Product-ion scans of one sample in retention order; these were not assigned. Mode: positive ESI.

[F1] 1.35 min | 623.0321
{"data": {"623.0316": 100, "558.0144": 27, "541.0054": 8, "540.0029": 86, "477.9831": 31, "475.9883": 15, "455.9799": 14, "415.9634": 11, "413.9673": 11, "393.9605": 15}}

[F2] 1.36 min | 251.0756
{"data": {"251.0763": 47, "249.1397": 8, "221.0586": 13, "220.0538": 47, "211.0508": 8, "210.0444": 100, "192.0315": 16, "183.0317": 9, "180.0235": 7, "179.0223": 38}}

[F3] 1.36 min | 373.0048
{"data": {"373.0040": 100, "245.0808": 13, "217.0859": 20, "203.0660": 14, "202.0700": 19, "201.0622": 17, "200.0548": 30, "175.0683": 15, "173.0643": 23, "172.0634": 17}}

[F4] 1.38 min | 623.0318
{"data": {"623.0316": 100, "558.0147": 26, "541.0045": 9, "540.0029": 83, "477.9831": 31, "475.9875": 18, "455.9796": 16, "415.9620": 10, "413.9676": 13, "393.9619": 16}}

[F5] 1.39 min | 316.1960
{"data": {"316.1953": 12, "149.0275": 7, "132.0078": 10, "124.0829": 8, "123.0791": 45, "115.0005": 12, "103.0518": 8, "102.0496": 100, "84.0363": 14, "81.0224": 8}}

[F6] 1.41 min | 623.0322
{"data": {"623.0317": 100, "558.0139": 27, "541.0041": 9, "540.0032": 84, "477.9836": 32, "475.9886": 16, "455.9817": 13, "415.9654": 10, "413.9681": 11, "393.9619": 17}}

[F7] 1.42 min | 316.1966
{"data": {"316.1963": 31, "198.1229": 10, "149.0269": 8, "132.0081": 9, "128.0714": 11, "123.0792": 47, "123.0424": 8, "114.9997": 16, "104.9927": 8, "102.0501": 100}}

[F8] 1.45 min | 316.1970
{"data": {"316.1975": 18, "172.0651": 6, "149.0283": 9, "132.0081": 10, "123.0777": 28, "123.0424": 9, "115.0012": 9, "103.0517": 6, "102.0503": 100, "95.0419": 10}}

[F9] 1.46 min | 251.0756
{"data": {"251.0761": 94, "220.0539": 62, "212.0427": 14, "210.0444": 100, "192.0299": 24, "183.0307": 22, "180.0294": 11, "179.0216": 50, "178.0133": 12, "123.0431": 9}}

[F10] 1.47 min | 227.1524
{"data": {"170.0674": 5, "145.0153": 7, "129.0297": 5, "123.0458": 6, "117.0195": 6, "105.0298": 10, "100.0706": 100, "95.0061": 6, "83.0393": 12, "81.0245": 12}}

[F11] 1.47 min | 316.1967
{"data": {"316.1993": 18, "149.0256": 8, "132.0073": 5, "128.0689": 9, "124.0834": 5, "123.0797": 34, "115.0003": 14, "102.0504": 100, "84.0359": 8, "81.0244": 10}}

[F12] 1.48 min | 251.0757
{"data": {"251.0772": 50, "231.0873": 7, "220.0551": 47, "211.0449": 11, "210.0454": 100, "203.9140": 8, "183.0318": 12, "179.0243": 33, "105.0281": 9, "91.0092": 7}}

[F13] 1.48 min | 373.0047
{"data": {"373.0037": 100, "327.9812": 13, "245.0817": 30, "217.0840": 28, "202.0712": 31, "200.0559": 26, "176.0539": 11, "175.0815": 12, "174.0643": 13, "173.0619": 21}}

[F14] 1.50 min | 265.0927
{"data": {"265.0921": 15, "237.0946": 4, "220.0663": 9, "191.1018": 6, "174.0721": 7, "124.0451": 5, "123.0416": 100, "122.0338": 25, "82.0074": 5, "80.9989": 9}}

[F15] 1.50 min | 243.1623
{"data": {"128.0703": 10, "124.0839": 5, "123.0796": 44, "103.0526": 4, "102.0498": 100, "95.0423": 7, "84.0357": 8, "81.0247": 13, "80.9979": 3, "62.0097": 3}}

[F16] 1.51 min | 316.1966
{"data": {"316.1992": 17, "149.0263": 10, "132.0089": 6, "128.0699": 8, "123.0792": 37, "123.0410": 5, "114.9993": 15, "103.0539": 7, "102.0500": 100, "84.0349": 9}}

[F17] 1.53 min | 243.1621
{"data": {"128.0717": 7, "124.0834": 5, "123.0797": 41, "109.0236": 3, "103.0538": 6, "102.0500": 100, "95.0423": 3, "85.0207": 3, "84.0355": 11, "81.0223": 6}}

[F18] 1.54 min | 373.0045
{"data": {"373.0043": 100, "245.0827": 19, "217.0866": 19, "203.0668": 13, "202.0722": 22, "201.0609": 17, "200.0563": 24, "173.0659": 19, "123.0420": 13, "122.0335": 10}}

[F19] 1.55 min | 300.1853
{"data": {"281.0900": 37, "253.0935": 34, "221.1173": 19, "165.0598": 17, "144.0152": 39, "124.0481": 57, "123.0425": 100, "122.0334": 24, "119.0107": 28, "110.0313": 76}}

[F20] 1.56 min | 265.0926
{"data": {"265.0927": 11, "237.0959": 5, "220.0666": 10, "191.1023": 7, "174.0735": 7, "124.0451": 7, "123.0418": 100, "122.0334": 21, "82.0063": 4, "80.9988": 6}}

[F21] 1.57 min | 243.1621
{"data": {"184.1406": 5, "128.0699": 14, "124.0831": 2, "123.0796": 37, "102.0501": 100, "95.0422": 3, "84.0350": 12, "81.0237": 15, "79.0074": 2}}

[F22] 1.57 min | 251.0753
{"data": {"251.0753": 61, "249.1360": 11, "220.0533": 71, "212.0403": 12, "210.0449": 100, "203.9113": 9, "192.0339": 13, "188.0673": 11, "183.0306": 15, "179.0227": 25}}

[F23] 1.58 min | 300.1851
{"data": {"281.0910": 37, "253.0916": 40, "221.1156": 13, "144.0134": 21, "124.0487": 46, "123.0418": 100, "122.0348": 15, "119.0130": 22, "110.0311": 96, "107.0457": 20}}

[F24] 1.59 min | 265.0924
{"data": {"265.0923": 12, "237.0934": 5, "220.0669": 8, "191.1026": 4, "174.0730": 7, "124.0451": 7, "123.0416": 100, "122.0335": 20, "82.0058": 5, "80.9988": 5}}

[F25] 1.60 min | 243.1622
{"data": {"184.1412": 4, "128.0716": 7, "124.0839": 3, "123.0797": 40, "109.0240": 3, "103.0537": 4, "102.0498": 100, "95.0431": 4, "84.0345": 5, "81.0238": 12}}

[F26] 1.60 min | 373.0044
{"data": {"373.0037": 100, "327.9775": 16, "245.0830": 33, "218.0888": 14, "217.0845": 38, "202.0719": 29, "200.0581": 31, "175.0672": 14, "173.0669": 20, "172.0600": 10}}

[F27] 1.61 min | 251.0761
{"data": {"251.0758": 94, "234.9332": 8, "231.0869": 12, "220.0541": 76, "211.0483": 14, "210.0451": 100, "192.0320": 28, "183.0304": 25, "179.0218": 36, "178.0155": 9}}

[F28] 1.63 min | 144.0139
{"data": {"144.0140": 32, "127.0051": 4, "126.0006": 32, "114.9884": 2, "113.9914": 6, "112.9903": 100, "111.9817": 36, "85.9747": 2, "80.0034": 4, "70.9455": 3}}

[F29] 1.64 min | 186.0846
{"data": {"186.0848": 100, "181.0001": 7, "138.9856": 9, "100.0340": 11, "95.0430": 10, "95.0061": 8, "93.0264": 7, "91.0126": 8, "83.0023": 9, "82.0191": 30}}

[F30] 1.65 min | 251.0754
{"data": {"251.0761": 40, "220.0540": 56, "211.0465": 11, "210.0450": 100, "203.9125": 7, "192.0318": 26, "183.0282": 8, "180.0239": 9, "179.0227": 32, "105.0289": 10}}

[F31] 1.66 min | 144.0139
{"data": {"144.0132": 31, "127.9957": 3, "127.0041": 5, "126.0002": 23, "114.9843": 4, "113.9946": 9, "112.9900": 100, "111.9816": 34, "80.0038": 3, "71.9542": 3}}

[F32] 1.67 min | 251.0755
{"data": {"251.0745": 73, "234.9261": 9, "220.0538": 66, "219.0476": 7, "210.0444": 100, "204.9192": 7, "192.0305": 14, "183.0295": 14, "179.0221": 44, "178.0150": 9}}

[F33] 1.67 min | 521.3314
{"data": {"487.3602": 3, "486.3550": 30, "485.3554": 100, "424.2966": 3, "303.1829": 4, "302.1809": 16, "249.1383": 6, "184.1419": 4, "123.0805": 4, "102.0493": 21}}

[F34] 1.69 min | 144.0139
{"data": {"144.0145": 29, "126.0001": 29, "114.9878": 3, "113.9928": 4, "112.9902": 100, "111.9815": 39, "98.9817": 4, "84.9677": 2, "80.0011": 3, "70.9467": 2}}

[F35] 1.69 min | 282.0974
{"data": {"253.0928": 19, "249.1114": 5, "223.0761": 6, "221.1162": 10, "144.0131": 8, "139.0652": 6, "137.0466": 8, "124.0491": 50, "123.0419": 100, "110.0315": 49}}

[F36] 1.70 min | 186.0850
{"data": {"186.0847": 100, "168.0722": 6, "167.0438": 6, "144.0484": 6, "138.9812": 10, "125.0589": 5, "109.0238": 6, "100.0335": 8, "82.0196": 25, "79.0069": 7}}

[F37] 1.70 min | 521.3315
{"data": {"487.3550": 6, "486.3569": 37, "485.3532": 100, "424.3040": 2, "302.1805": 15, "265.0918": 2, "184.1397": 4, "128.0699": 4, "123.0788": 3, "102.0502": 28}}

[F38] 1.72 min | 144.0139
{"data": {"144.0136": 30, "126.0000": 27, "114.9857": 6, "113.9918": 8, "112.9899": 100, "111.9820": 46, "97.9632": 4, "85.9735": 5, "80.0018": 3, "70.9467": 3}}

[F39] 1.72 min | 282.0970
{"data": {"253.0913": 17, "221.1161": 15, "204.0854": 4, "144.0145": 7, "137.0482": 8, "124.0495": 48, "123.0414": 100, "111.0335": 5, "110.0320": 38, "89.0152": 4}}

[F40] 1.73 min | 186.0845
{"data": {"186.0845": 100, "167.0426": 13, "138.9843": 14, "111.0408": 6, "107.0477": 7, "100.0337": 10, "96.9634": 6, "94.0220": 11, "83.0035": 12, "82.0198": 15}}

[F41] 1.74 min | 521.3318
{"data": {"487.3634": 3, "486.3554": 30, "485.3530": 100, "307.0999": 3, "305.1418": 2, "303.1851": 3, "302.1813": 17, "265.0974": 2, "123.0796": 3, "102.0498": 26}}

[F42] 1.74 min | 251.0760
{"data": {"251.0765": 41, "220.0533": 59, "210.0457": 100, "204.9232": 8, "192.0324": 21, "183.0308": 7, "180.0277": 8, "179.0217": 45, "135.0451": 7, "133.0635": 7}}

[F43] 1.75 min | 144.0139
{"data": {"144.0137": 29, "127.0025": 5, "126.0006": 29, "114.9849": 4, "113.9945": 9, "112.9903": 100, "111.9822": 39, "97.9645": 2, "70.9463": 8}}

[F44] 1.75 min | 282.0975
{"data": {"253.0929": 27, "221.1158": 8, "204.0874": 9, "144.0147": 9, "137.0467": 12, "124.0497": 58, "123.0416": 100, "122.0341": 5, "110.0313": 42, "89.0172": 5}}

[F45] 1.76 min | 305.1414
{"data": {"305.1414": 100, "303.1562": 3, "200.0776": 2, "193.0591": 2, "186.0747": 3, "144.0124": 2, "137.0457": 3, "124.0485": 6, "123.0426": 11, "107.0470": 3}}

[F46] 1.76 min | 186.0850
{"data": {"186.0849": 100, "138.9818": 5, "138.0547": 7, "120.9699": 5, "116.9346": 8, "109.0234": 5, "107.0451": 6, "100.0355": 7, "83.0031": 8, "82.0196": 15}}

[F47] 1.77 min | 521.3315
{"data": {"487.3581": 3, "486.3574": 33, "485.3534": 100, "303.1842": 4, "302.1803": 15, "265.0934": 3, "184.1407": 4, "123.0826": 3, "102.0500": 39}}

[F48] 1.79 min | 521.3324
{"data": {"487.3597": 5, "486.3573": 32, "485.3535": 100, "424.2990": 4, "307.0995": 2, "303.1844": 4, "302.1809": 20, "128.0678": 2, "123.0794": 4, "102.0499": 33}}

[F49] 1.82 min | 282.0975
{"data": {"253.0917": 29, "249.1129": 6, "221.1159": 12, "204.0882": 13, "137.0483": 12, "125.0538": 7, "124.0496": 75, "123.0417": 100, "122.0348": 8, "110.0310": 49}}

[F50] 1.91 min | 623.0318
{"data": {"623.0318": 100, "558.0154": 30, "541.0070": 12, "540.0029": 82, "477.9837": 34, "475.9879": 18, "455.9815": 16, "415.9643": 12, "413.9683": 10, "393.9601": 15}}

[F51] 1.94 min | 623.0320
{"data": {"623.0323": 100, "558.0143": 28, "541.0063": 10, "540.0029": 88, "477.9832": 32, "475.9884": 18, "455.9804": 15, "415.9642": 10, "413.9680": 10, "393.9596": 18}}

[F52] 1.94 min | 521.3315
{"data": {"487.3596": 5, "486.3581": 30, "485.3537": 100, "302.1813": 19, "184.1412": 6, "128.0711": 3, "123.0792": 5, "103.0529": 2, "102.0500": 36}}

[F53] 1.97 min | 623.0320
{"data": {"623.0324": 100, "558.0154": 25, "541.0054": 11, "540.0032": 79, "477.9836": 31, "475.9870": 17, "455.9815": 14, "413.9695": 11, "393.9602": 18, "331.9404": 9}}

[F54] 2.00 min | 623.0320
{"data": {"623.0322": 100, "558.0136": 29, "541.0067": 10, "540.0035": 85, "477.9826": 32, "475.9883": 19, "455.9802": 15, "415.9633": 12, "413.9684": 12, "393.9599": 18}}

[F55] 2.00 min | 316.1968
{"data": {"316.1975": 19, "128.0708": 14, "123.0792": 32, "114.9998": 10, "103.0533": 4, "102.0498": 100, "100.0335": 4, "95.0427": 5, "84.0351": 8, "81.0236": 9}}

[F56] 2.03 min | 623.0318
{"data": {"623.0323": 100, "558.0136": 29, "541.0052": 10, "540.0034": 88, "477.9845": 36, "475.9879": 18, "455.9803": 16, "415.9630": 12, "413.9672": 11, "393.9597": 19}}

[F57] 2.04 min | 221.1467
{"data": {"161.0629": 11, "140.1105": 15, "128.0710": 8, "123.0797": 84, "107.0453": 9, "102.0506": 100, "95.0438": 11, "93.0289": 9, "84.0358": 21, "81.0242": 28}}

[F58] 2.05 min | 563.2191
{"data": {"563.2172": 34, "307.0972": 11, "282.0948": 12, "265.0942": 13, "264.0856": 17, "253.0953": 18, "221.1136": 19, "124.0494": 100, "123.0411": 68, "110.0327": 50}}

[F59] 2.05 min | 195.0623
{"data": {"195.0620": 24, "168.9475": 8, "150.9350": 24, "139.0336": 9, "138.0317": 100, "135.0606": 7, "110.0311": 21, "95.0061": 8, "91.0095": 8, "83.0151": 9}}

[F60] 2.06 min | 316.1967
{"data": {"316.1971": 16, "132.0088": 4, "128.0705": 9, "123.0793": 30, "114.9999": 12, "103.0541": 6, "102.0498": 100, "87.0001": 4, "84.0356": 9, "81.0243": 13}}

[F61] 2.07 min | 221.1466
{"data": {"140.1080": 11, "128.0691": 6, "124.0833": 6, "123.0791": 91, "103.0526": 5, "102.0500": 100, "95.0419": 12, "84.0362": 23, "81.0235": 30, "79.0066": 9}}

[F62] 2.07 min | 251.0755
{"data": {"251.0750": 58, "220.0543": 53, "211.0477": 7, "210.0444": 100, "192.0311": 16, "183.0297": 18, "180.0266": 9, "179.0219": 43, "165.0163": 7, "135.0437": 7}}

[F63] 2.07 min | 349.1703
{"data": {"349.1706": 100, "347.1934": 4, "347.1475": 2, "302.1792": 3, "260.1163": 2, "245.1120": 2, "219.0904": 4, "123.0416": 9, "122.0332": 11, "119.0473": 2}}

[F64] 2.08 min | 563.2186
{"data": {"563.2207": 46, "265.0919": 15, "264.0826": 18, "263.0756": 28, "253.0921": 38, "249.1148": 16, "221.1140": 22, "124.0493": 90, "123.0415": 100, "110.0304": 56}}

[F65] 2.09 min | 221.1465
{"data": {"140.1089": 10, "128.0703": 9, "124.0827": 9, "123.0794": 89, "102.0498": 100, "95.0423": 12, "85.0196": 4, "84.0356": 17, "81.0237": 34, "79.0078": 5}}

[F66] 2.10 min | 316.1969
{"data": {"316.1974": 18, "132.0081": 4, "128.0706": 11, "123.0793": 36, "114.9997": 9, "103.0531": 4, "102.0500": 100, "95.0427": 4, "84.0359": 8, "81.0243": 9}}

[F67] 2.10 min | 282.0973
{"data": {"253.0916": 19, "221.1158": 16, "204.0868": 6, "144.0142": 8, "139.0640": 5, "137.0471": 12, "124.0495": 62, "123.0415": 100, "110.0315": 47, "89.0156": 5}}

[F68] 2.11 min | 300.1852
{"data": {"281.0885": 32, "253.0911": 23, "144.0147": 23, "133.0504": 38, "124.0486": 52, "123.0419": 100, "122.0331": 19, "119.0111": 28, "110.0311": 85, "89.0151": 57}}

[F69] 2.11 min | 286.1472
{"data": {"168.1086": 100, "129.0178": 16, "123.0791": 38, "123.0410": 34, "121.0265": 34, "119.0111": 27, "111.0039": 16, "100.0343": 57, "93.0265": 28, "86.0154": 38}}

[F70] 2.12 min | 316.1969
{"data": {"316.1955": 16, "281.0883": 3, "128.0703": 11, "124.0828": 4, "123.0794": 35, "115.0001": 11, "103.0532": 4, "102.0499": 100, "84.0354": 7, "81.0240": 11}}

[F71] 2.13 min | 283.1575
{"data": {"253.0918": 11, "221.1159": 9, "204.0874": 7, "144.0138": 15, "137.0470": 13, "124.0491": 57, "123.0416": 100, "122.0332": 7, "110.0314": 54, "82.0064": 6}}

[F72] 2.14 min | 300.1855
{"data": {"281.0880": 23, "253.0916": 21, "177.0848": 12, "144.0132": 20, "133.0501": 41, "124.0495": 39, "123.0419": 64, "119.0109": 36, "110.0313": 62, "89.0160": 100}}

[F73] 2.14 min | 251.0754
{"data": {"251.0752": 66, "221.0556": 6, "220.0537": 63, "211.0473": 9, "210.0444": 100, "192.0326": 20, "183.0297": 15, "180.0264": 6, "179.0223": 40, "178.0141": 6}}

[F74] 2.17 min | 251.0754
{"data": {"251.0758": 65, "221.0572": 7, "220.0541": 65, "211.0457": 9, "210.0444": 100, "192.0326": 18, "183.0302": 16, "180.0274": 5, "179.0225": 44, "152.0075": 5}}

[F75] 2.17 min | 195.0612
{"data": {"195.0620": 26, "150.9350": 4, "139.0361": 7, "138.0313": 100, "132.9214": 2, "123.0045": 9, "110.0316": 24, "108.9982": 5, "105.0299": 2, "83.0153": 4}}

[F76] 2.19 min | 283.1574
{"data": {"253.0921": 9, "221.1159": 10, "204.0871": 9, "144.0134": 13, "137.0468": 12, "124.0489": 48, "123.0416": 100, "122.0335": 7, "110.0314": 50, "82.0068": 6}}

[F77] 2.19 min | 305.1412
{"data": {"305.1414": 100, "303.1566": 2, "303.1209": 3, "188.0865": 1, "162.0588": 1, "135.0450": 1, "124.0486": 4, "123.0426": 12, "122.0341": 2, "110.0317": 5}}

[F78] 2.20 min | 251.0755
{"data": {"251.0757": 57, "221.0563": 10, "220.0541": 66, "211.0473": 9, "210.0443": 100, "192.0318": 21, "183.0307": 12, "179.0223": 59, "158.0858": 10, "91.0109": 16}}

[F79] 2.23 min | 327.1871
{"data": {"325.1505": 28, "177.0823": 17, "175.0833": 18, "164.0391": 17, "133.0517": 42, "131.0472": 15, "123.0416": 55, "122.0335": 22, "89.0155": 100, "86.9995": 27}}

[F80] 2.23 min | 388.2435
{"data": {"386.1993": 16, "371.2209": 12, "177.0822": 32, "134.0544": 15, "133.0510": 100, "124.0484": 13, "123.0399": 41, "122.0336": 38, "89.0153": 92, "87.0001": 16}}

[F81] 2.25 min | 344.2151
{"data": {"342.1711": 5, "327.1852": 12, "177.0839": 22, "134.0562": 7, "133.0505": 89, "124.0474": 5, "123.0411": 9, "122.0334": 8, "90.0209": 6, "89.0156": 100}}

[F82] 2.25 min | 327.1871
{"data": {"325.1449": 11, "164.0392": 13, "147.0474": 7, "133.0505": 49, "123.0787": 7, "123.0419": 25, "122.0337": 15, "107.0301": 7, "89.0159": 100, "86.9993": 9}}

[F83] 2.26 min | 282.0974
{"data": {"253.0912": 17, "223.0772": 4, "221.1156": 15, "204.0887": 7, "144.0146": 5, "137.0476": 12, "124.0494": 62, "123.0419": 100, "122.0341": 6, "110.0314": 47}}

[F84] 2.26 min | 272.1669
{"data": {"272.1669": 71, "270.1497": 29, "140.1083": 24, "123.0792": 100, "121.0636": 16, "115.0000": 57, "107.0450": 14, "95.0431": 27, "84.0358": 21, "81.0241": 46}}

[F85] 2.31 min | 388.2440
{"data": {"371.2168": 8, "327.1897": 5, "177.0827": 34, "134.0536": 8, "133.0502": 100, "123.0420": 13, "122.0339": 6, "105.0293": 6, "89.0157": 95, "87.0000": 6}}

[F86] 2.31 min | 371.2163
{"data": {"177.0841": 14, "144.0148": 9, "139.0391": 6, "133.0504": 81, "123.0413": 17, "122.0336": 14, "110.0310": 10, "107.0299": 9, "89.0158": 100, "86.9992": 8}}

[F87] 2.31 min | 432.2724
{"data": {"415.2460": 9, "221.1151": 8, "177.0828": 31, "134.0523": 9, "133.0502": 100, "132.0085": 19, "124.0483": 11, "123.0416": 21, "122.0341": 30, "89.0156": 77}}

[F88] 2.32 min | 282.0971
{"data": {"253.0912": 19, "221.1170": 16, "144.0143": 10, "137.0483": 11, "124.0490": 59, "123.0417": 100, "122.0337": 6, "121.0271": 12, "119.0114": 15, "110.0312": 47}}

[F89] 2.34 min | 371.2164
{"data": {"253.0918": 11, "177.0835": 16, "145.0678": 12, "133.0504": 68, "123.0416": 36, "122.0332": 16, "107.0458": 11, "99.0024": 18, "89.0158": 100, "86.9991": 12}}

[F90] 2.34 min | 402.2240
{"data": {"177.0826": 14, "175.0686": 8, "133.0502": 36, "131.0339": 9, "123.0412": 13, "122.0340": 13, "119.0107": 12, "102.9979": 100, "89.0155": 41, "86.9991": 24}}

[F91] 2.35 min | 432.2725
{"data": {"415.2463": 12, "221.1148": 4, "177.0833": 33, "134.0539": 10, "133.0501": 100, "132.0090": 6, "123.0411": 4, "122.0340": 9, "89.0158": 80, "86.9995": 6}}

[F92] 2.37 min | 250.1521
{"data": {"248.1810": 14, "248.1426": 17, "199.1262": 9, "198.1236": 73, "128.0694": 16, "123.0796": 64, "116.0310": 13, "102.0503": 100, "100.0346": 37, "81.0240": 31}}

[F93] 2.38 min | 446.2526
{"data": {"177.0834": 16, "147.0323": 16, "139.0633": 34, "133.0507": 52, "131.0344": 16, "123.0418": 57, "122.0336": 94, "102.9982": 100, "89.0155": 49, "86.9995": 22}}

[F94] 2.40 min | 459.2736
{"data": {"221.1163": 7, "177.0830": 16, "139.0628": 9, "134.0539": 6, "133.0504": 70, "123.0415": 19, "122.0336": 62, "102.9975": 11, "89.0157": 100, "87.0001": 9}}

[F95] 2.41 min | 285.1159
{"data": {"147.0322": 17, "129.0185": 41, "121.0271": 100, "119.0110": 33, "111.0043": 45, "93.0264": 93, "91.0106": 35, "84.9834": 43, "83.0036": 36, "68.9847": 42}}

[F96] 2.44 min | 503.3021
{"data": {"279.0730": 16, "177.0833": 27, "167.0629": 14, "133.0502": 100, "123.0416": 29, "122.0333": 39, "102.9974": 28, "99.0027": 19, "89.0156": 89, "86.9997": 16}}

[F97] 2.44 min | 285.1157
{"data": {"129.0179": 32, "121.0268": 61, "119.0113": 100, "111.0043": 36, "105.0295": 19, "93.0266": 60, "91.0103": 30, "84.9834": 26, "83.0033": 31, "68.9849": 22}}

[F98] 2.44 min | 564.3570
{"data": {"547.3297": 14, "279.0736": 5, "221.1151": 7, "177.0833": 37, "134.0546": 7, "133.0503": 100, "131.0344": 5, "102.9979": 5, "89.0156": 65, "86.9993": 6}}

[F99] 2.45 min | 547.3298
{"data": {"221.1146": 6, "177.0839": 32, "175.0674": 6, "147.0320": 10, "134.0538": 8, "133.0503": 100, "122.0339": 12, "102.9976": 46, "89.0156": 91, "86.9993": 13}}

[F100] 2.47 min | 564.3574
{"data": {"249.1132": 13, "237.1147": 14, "221.1159": 18, "177.0842": 38, "133.0502": 100, "123.0416": 16, "122.0339": 34, "102.9981": 31, "99.0021": 14, "89.0154": 55}}

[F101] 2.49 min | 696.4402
{"data": {"696.4406": 11, "680.4173": 6, "679.4136": 17, "221.1148": 8, "177.0832": 43, "175.0669": 6, "134.0535": 7, "133.0504": 100, "131.0346": 6, "89.0156": 48}}

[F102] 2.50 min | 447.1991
{"data": {"447.1998": 100, "281.1029": 10, "225.0347": 7, "219.1004": 8, "207.0222": 12, "191.1021": 7, "167.0623": 11, "139.0632": 32, "123.0411": 37, "122.0337": 82}}

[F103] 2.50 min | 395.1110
{"data": {"253.0918": 20, "249.1133": 8, "221.1151": 16, "137.0489": 9, "133.0509": 6, "124.0494": 70, "123.0419": 100, "122.0339": 10, "110.0310": 42, "89.0154": 11}}

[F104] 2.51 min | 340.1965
{"data": {"338.1485": 27, "321.1208": 67, "147.0478": 28, "135.0460": 28, "133.0506": 69, "123.0416": 42, "122.0330": 65, "109.0246": 29, "89.0158": 100, "72.9810": 31}}

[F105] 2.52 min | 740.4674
{"data": {"740.4688": 15, "723.4413": 12, "448.2010": 8, "447.1993": 37, "221.1139": 9, "177.0831": 45, "175.0668": 6, "133.0502": 100, "89.0158": 57, "86.9997": 6}}

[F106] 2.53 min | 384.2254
{"data": {"177.0838": 30, "165.0610": 8, "139.0405": 8, "133.0507": 91, "102.9984": 10, "102.0265": 14, "89.0158": 100, "86.9994": 15, "80.0084": 10, "72.9804": 23}}

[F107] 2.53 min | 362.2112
{"data": {"362.2117": 100, "360.2426": 45, "360.2073": 36, "171.0869": 28, "135.0467": 26, "133.0503": 50, "123.0794": 22, "123.0435": 33, "89.0153": 37, "72.9808": 24}}

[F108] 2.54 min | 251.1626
{"data": {"175.0820": 9, "171.9330": 17, "147.0824": 8, "133.0652": 8, "124.0749": 100, "123.0793": 18, "123.0421": 14, "109.0247": 8, "107.0451": 12, "102.0505": 46}}

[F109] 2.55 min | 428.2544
{"data": {"177.0838": 28, "133.0503": 100, "124.0440": 17, "111.0340": 9, "102.9976": 7, "102.0264": 21, "89.0158": 91, "86.9999": 12, "80.0086": 15, "72.9807": 21}}

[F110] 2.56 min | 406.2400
{"data": {"406.2408": 100, "404.2689": 55, "404.2327": 46, "404.1934": 48, "175.0803": 27, "149.0628": 28, "133.0506": 42, "123.0430": 32, "122.0342": 32, "89.0159": 57}}

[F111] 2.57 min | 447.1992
{"data": {"447.1992": 68, "445.1846": 37, "207.0682": 15, "167.0630": 15, "139.0636": 16, "133.0509": 27, "123.0411": 51, "122.0338": 100, "89.0159": 33, "72.9804": 16}}

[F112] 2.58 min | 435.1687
{"data": {"433.2303": 13, "433.1866": 9, "225.0793": 7, "150.0225": 16, "133.0115": 8, "132.0086": 100, "123.0413": 13, "122.0335": 19, "106.0249": 12, "93.0119": 11}}

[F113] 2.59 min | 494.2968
{"data": {"492.2009": 28, "491.2528": 10, "177.0838": 29, "133.0504": 100, "124.0441": 17, "123.0418": 15, "122.0340": 20, "102.0259": 13, "89.0158": 85, "72.9811": 10}}

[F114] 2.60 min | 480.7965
{"data": {"479.1729": 73, "281.0905": 11, "253.0925": 31, "249.1162": 11, "221.1174": 24, "133.0508": 21, "124.0497": 100, "123.0414": 90, "122.0341": 16, "110.0312": 41}}

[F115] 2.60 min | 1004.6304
{"data": {"1004.6293": 28, "987.5984": 13, "221.1144": 11, "219.1000": 5, "177.0829": 50, "175.0688": 9, "133.0500": 100, "131.0338": 7, "89.0156": 46, "87.0006": 9}}

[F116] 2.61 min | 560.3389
{"data": {"221.1163": 10, "177.0835": 42, "155.0663": 11, "146.0594": 12, "133.0500": 100, "124.0441": 15, "122.0340": 10, "89.0156": 61, "86.9995": 11, "80.0091": 11}}

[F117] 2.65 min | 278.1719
{"data": {"278.1732": 44, "233.1102": 85, "218.0852": 68, "205.0757": 60, "191.0585": 100, "179.0560": 37, "155.0538": 44, "117.0316": 72, "105.0291": 65, "91.0107": 49}}

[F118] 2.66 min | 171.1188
{"data": {"171.1195": 21, "155.0309": 9, "141.0354": 10, "123.0427": 7, "115.0149": 9, "91.0133": 6, "89.0274": 20, "83.0398": 21, "81.0243": 12, "71.9966": 100}}

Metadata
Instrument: impact HD
Preparation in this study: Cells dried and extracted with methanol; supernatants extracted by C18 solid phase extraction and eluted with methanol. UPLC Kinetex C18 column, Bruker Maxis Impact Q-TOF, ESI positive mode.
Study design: and exo-metabolomes of different Pseudo-nitzschia multistriata diatom strains were profiled by LC-MS/MS. Cell pellets (endometabolome) and culture medium extracts (exometabolome) from many strains were analysed, together with medium blanks and QC runs.
Sample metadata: extract: methanol; C18 solid phase extraction; run type: medium control; material: culture supernatant (exometabolome)
Dataset: Pseudo-nitzschia multistriata
Repository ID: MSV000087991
